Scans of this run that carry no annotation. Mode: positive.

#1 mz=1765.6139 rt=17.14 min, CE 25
pk 265.2519 8
pk 577.5176 44
pk 578.5214 21
pk 579.5334 35
pk 580.5366 17
pk 603.5340 39
pk 604.5375 21
pk 605.5488 100
pk 606.5524 53
pk 631.5649 10

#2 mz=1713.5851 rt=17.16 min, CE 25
pk 95.0858 8
pk 239.2363 6
pk 551.5023 35
pk 552.5060 17
pk 577.5178 47
pk 578.5214 25
pk 579.5332 100
pk 580.5367 52
pk 605.5494 37
pk 606.5530 22

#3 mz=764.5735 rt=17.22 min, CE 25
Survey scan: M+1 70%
pk 81.0704 2
pk 83.0860 3
pk 95.0857 3
pk 102.1280 100
pk 239.2360 2
pk 257.2473 2
pk 623.5026 14

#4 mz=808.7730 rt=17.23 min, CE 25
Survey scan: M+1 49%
pk 81.0704 5
pk 83.0861 5
pk 85.1015 4
pk 95.0858 8
pk 109.1012 4
pk 184.0730 43
pk 239.2363 8
pk 240.2680 10
pk 523.4706 4
pk 551.5023 100

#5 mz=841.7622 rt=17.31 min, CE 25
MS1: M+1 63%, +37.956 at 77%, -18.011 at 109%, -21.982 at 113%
pk 81.0702 1
pk 83.0856 1
pk 85.1017 1
pk 95.0857 1
pk 97.1014 1
pk 184.0733 1
pk 301.2015 1
pk 301.2445 2
pk 563.5394 1
pk 841.7601 100

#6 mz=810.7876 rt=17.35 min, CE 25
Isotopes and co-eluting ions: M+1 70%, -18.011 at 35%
pk 85.1016 5
pk 86.0968 4
pk 124.9997 2
pk 184.0729 100
pk 264.2679 5
pk 537.5244 22
pk 551.5031 5

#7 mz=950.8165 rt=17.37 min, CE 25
pk 88.0762 2
pk 88.1124 100
pk 89.1156 3
pk 603.5325 2
pk 605.5478 2
pk 651.5309 2

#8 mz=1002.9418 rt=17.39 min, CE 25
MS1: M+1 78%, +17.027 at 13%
pk 88.1124 100
pk 102.1280 3

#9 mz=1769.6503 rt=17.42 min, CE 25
pk 577.5172 19
pk 579.5328 94
pk 580.5361 50
pk 605.5491 93
pk 606.5531 60
pk 607.5646 100
pk 608.5685 51
pk 633.5786 15
pk 881.7545 65
pk 911.8026 30

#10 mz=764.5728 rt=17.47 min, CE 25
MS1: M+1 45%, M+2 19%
pk 102.1279 100
pk 623.5020 14

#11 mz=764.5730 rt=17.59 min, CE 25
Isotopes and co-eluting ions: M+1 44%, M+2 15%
pk 102.1280 100
pk 623.5029 13

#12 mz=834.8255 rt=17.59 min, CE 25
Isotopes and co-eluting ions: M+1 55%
pk 86.0969 1
pk 184.0730 19
pk 283.2624 20
pk 311.2935 25
pk 550.5543 16
pk 568.5664 1
pk 578.5861 12
pk 596.5930 1
pk 834.8250 100

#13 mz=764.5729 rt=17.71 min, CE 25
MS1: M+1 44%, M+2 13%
pk 102.1279 100
pk 623.5026 11

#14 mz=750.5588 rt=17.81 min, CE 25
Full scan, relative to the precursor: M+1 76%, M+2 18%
pk 88.1124 100
pk 387.2894 2

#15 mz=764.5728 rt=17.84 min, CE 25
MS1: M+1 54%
pk 102.1279 100
pk 623.5021 11

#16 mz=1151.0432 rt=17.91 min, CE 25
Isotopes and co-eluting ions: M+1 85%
pk 102.1280 100
pk 264.2683 3
pk 301.2441 2

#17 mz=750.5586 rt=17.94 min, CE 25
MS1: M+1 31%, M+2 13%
pk 88.1124 100
pk 387.2893 2

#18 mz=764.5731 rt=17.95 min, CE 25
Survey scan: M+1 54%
pk 102.1279 100
pk 623.5027 9

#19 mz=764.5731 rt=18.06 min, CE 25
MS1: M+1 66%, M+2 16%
pk 102.1280 100
pk 623.5027 11

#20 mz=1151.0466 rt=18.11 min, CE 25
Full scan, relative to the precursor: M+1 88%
pk 102.1279 100
pk 264.2682 4

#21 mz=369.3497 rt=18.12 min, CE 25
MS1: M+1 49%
pk 81.0703 17
pk 95.0857 24
pk 97.1012 15
pk 109.1013 20
pk 135.1168 24
pk 147.1169 20
pk 161.1319 26
pk 175.1474 13
pk 301.2298 11
pk 369.3498 100

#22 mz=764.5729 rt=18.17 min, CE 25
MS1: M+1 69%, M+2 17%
pk 102.1280 100
pk 623.5028 10

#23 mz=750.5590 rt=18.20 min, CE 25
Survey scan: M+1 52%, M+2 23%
pk 88.1125 100

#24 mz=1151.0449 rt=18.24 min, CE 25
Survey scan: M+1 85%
pk 102.1279 100

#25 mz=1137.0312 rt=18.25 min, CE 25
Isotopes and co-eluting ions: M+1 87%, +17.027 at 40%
pk 88.1124 100
pk 599.5084 4
pk 839.7878 6

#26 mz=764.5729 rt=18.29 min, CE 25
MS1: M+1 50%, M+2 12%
pk 102.1279 100
pk 623.5030 10

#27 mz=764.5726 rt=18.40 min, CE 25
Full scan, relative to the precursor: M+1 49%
pk 102.1279 100
pk 623.5033 10

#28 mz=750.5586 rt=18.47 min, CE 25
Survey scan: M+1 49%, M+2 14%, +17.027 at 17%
pk 88.1124 100
pk 301.2343 2

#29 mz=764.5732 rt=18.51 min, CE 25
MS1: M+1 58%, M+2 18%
pk 102.1279 100
pk 623.5026 10

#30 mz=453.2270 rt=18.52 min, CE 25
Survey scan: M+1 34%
pk 102.1279 100
pk 227.1262 4
pk 435.3311 3

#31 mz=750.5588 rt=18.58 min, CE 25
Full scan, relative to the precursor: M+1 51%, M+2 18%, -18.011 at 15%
pk 88.1124 100

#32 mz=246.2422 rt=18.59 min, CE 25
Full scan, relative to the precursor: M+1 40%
pk 88.0761 2
pk 96.9654 2
pk 228.2332 3
pk 243.2170 2
pk 246.2423 100

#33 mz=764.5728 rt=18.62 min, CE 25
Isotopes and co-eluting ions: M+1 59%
pk 102.1279 100
pk 623.5027 11

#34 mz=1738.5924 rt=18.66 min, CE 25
pk 95.0856 9
pk 226.5852 10
pk 575.5026 10
pk 577.5175 83
pk 578.5187 10
pk 579.5330 100
pk 580.5390 21
pk 604.5334 8
pk 605.5494 58
pk 877.7133 9

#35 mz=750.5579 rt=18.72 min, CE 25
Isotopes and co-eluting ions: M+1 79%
pk 88.1124 100
pk 226.7506 3

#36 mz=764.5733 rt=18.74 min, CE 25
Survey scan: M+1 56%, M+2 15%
pk 102.1279 100
pk 623.5023 10

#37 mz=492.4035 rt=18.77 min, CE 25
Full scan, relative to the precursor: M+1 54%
pk 88.1121 13
pk 102.1278 100
pk 110.9271 8
pk 336.3373 9

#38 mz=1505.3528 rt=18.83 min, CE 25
pk 81.0703 100
pk 93.0700 28
pk 95.0858 75
pk 107.0860 34
pk 109.1012 63
pk 121.1011 53
pk 123.1166 31
pk 135.1168 30
pk 149.1323 42
pk 161.1320 22

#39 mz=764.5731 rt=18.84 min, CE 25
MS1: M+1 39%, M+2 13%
pk 102.1279 100
pk 623.5018 10

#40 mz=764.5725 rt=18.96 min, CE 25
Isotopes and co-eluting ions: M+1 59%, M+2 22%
pk 102.1279 100
pk 623.5018 11

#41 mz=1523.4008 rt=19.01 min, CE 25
pk 81.0704 100
pk 95.0859 77
pk 107.0856 40
pk 109.1014 60
pk 121.1011 53
pk 123.1169 31
pk 135.1166 41
pk 149.1324 49
pk 161.1323 24
pk 163.1476 25

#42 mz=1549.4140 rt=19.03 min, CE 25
pk 81.0703 100
pk 93.0702 29
pk 95.0858 80
pk 107.0857 39
pk 109.1013 65
pk 121.1012 53
pk 123.1168 35
pk 135.1166 36
pk 149.1322 46
pk 163.1478 26

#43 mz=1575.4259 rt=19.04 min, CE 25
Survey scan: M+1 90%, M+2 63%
pk 81.0703 100
pk 93.0704 26
pk 95.0858 86
pk 107.0857 41
pk 109.1012 65
pk 121.1011 52
pk 123.1170 42
pk 135.1164 39
pk 149.1322 48
pk 163.1477 26

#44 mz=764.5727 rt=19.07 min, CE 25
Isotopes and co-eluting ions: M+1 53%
pk 102.1279 100
pk 623.5025 12

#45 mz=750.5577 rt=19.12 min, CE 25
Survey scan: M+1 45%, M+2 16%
pk 88.1124 100

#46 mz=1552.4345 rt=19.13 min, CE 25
pk 81.0702 100
pk 93.0701 28
pk 95.0857 78
pk 107.0856 39
pk 109.1012 64
pk 119.0856 28
pk 121.1014 51
pk 123.1171 38
pk 135.1167 34
pk 149.1324 47

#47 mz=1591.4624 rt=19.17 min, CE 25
pk 81.0703 100
pk 93.0701 23
pk 95.0858 70
pk 107.0856 38
pk 109.1013 58
pk 121.1010 46
pk 123.1166 33
pk 135.1164 36
pk 149.1320 39
pk 163.1476 21

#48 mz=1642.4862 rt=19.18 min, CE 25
pk 81.0702 100
pk 93.0700 28
pk 95.0858 82
pk 107.0857 39
pk 109.1013 57
pk 121.1012 49
pk 123.1167 36
pk 135.1164 31
pk 149.1323 40
pk 161.1315 25

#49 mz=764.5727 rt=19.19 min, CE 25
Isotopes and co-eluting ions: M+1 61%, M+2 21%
pk 102.1279 100
pk 623.5028 10

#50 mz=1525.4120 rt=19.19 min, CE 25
pk 81.0703 100
pk 93.0702 28
pk 95.0858 76
pk 107.0856 35
pk 109.1012 64
pk 121.1011 51
pk 123.1167 37
pk 135.1165 39
pk 149.1322 46
pk 163.1477 27

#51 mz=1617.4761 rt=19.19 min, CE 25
pk 81.0703 100
pk 93.0701 29
pk 95.0858 82
pk 107.0857 41
pk 109.1013 64
pk 121.1012 54
pk 123.1167 38
pk 135.1167 35
pk 149.1322 46
pk 163.1479 25

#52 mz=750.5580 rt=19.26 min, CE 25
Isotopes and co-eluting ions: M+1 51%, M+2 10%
pk 88.1124 100

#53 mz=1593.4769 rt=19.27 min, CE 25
pk 81.0702 100
pk 93.0701 27
pk 95.0857 80
pk 107.0856 38
pk 109.1012 65
pk 121.1011 49
pk 123.1167 38
pk 135.1165 36
pk 149.1321 47
pk 163.1477 27

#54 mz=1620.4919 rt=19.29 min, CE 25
pk 81.0704 100
pk 93.0702 33
pk 95.0860 98
pk 107.0857 40
pk 109.1012 68
pk 121.1012 55
pk 123.1168 34
pk 149.1317 45
pk 226.9039 58
pk 301.2178 39

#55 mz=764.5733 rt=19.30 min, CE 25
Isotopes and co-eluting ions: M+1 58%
pk 102.1279 100
pk 623.5016 11

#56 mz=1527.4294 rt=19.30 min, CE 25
pk 81.0703 100
pk 93.0701 25
pk 95.0858 80
pk 107.0856 37
pk 109.1013 66
pk 121.1010 47
pk 123.1168 39
pk 135.1165 38
pk 149.1321 50
pk 163.1479 26

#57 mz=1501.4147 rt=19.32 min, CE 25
pk 81.0703 100
pk 93.0702 24
pk 95.0858 77
pk 107.0856 32
pk 109.1012 59
pk 121.1011 42
pk 123.1167 39
pk 135.1167 39
pk 149.1321 42
pk 163.1479 24

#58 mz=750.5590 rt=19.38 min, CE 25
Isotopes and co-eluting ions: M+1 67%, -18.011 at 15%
pk 88.1124 100

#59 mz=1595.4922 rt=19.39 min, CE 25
pk 81.0703 100
pk 93.0702 27
pk 95.0858 81
pk 107.0857 37
pk 109.1013 65
pk 121.1012 49
pk 123.1168 40
pk 135.1166 38
pk 149.1322 49
pk 163.1478 27

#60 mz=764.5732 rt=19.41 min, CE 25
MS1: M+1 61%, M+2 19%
pk 102.1279 100
pk 623.5027 10

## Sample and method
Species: Mus musculus
Acquired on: Thermo Q Exactive Plus Orbitrap
Treatment: 24 h fasting then N-acetylcysteine
Genotype: wild type
Method: positive mode, reversed phase C18
Time: 3 h NAC
Material: liver
Run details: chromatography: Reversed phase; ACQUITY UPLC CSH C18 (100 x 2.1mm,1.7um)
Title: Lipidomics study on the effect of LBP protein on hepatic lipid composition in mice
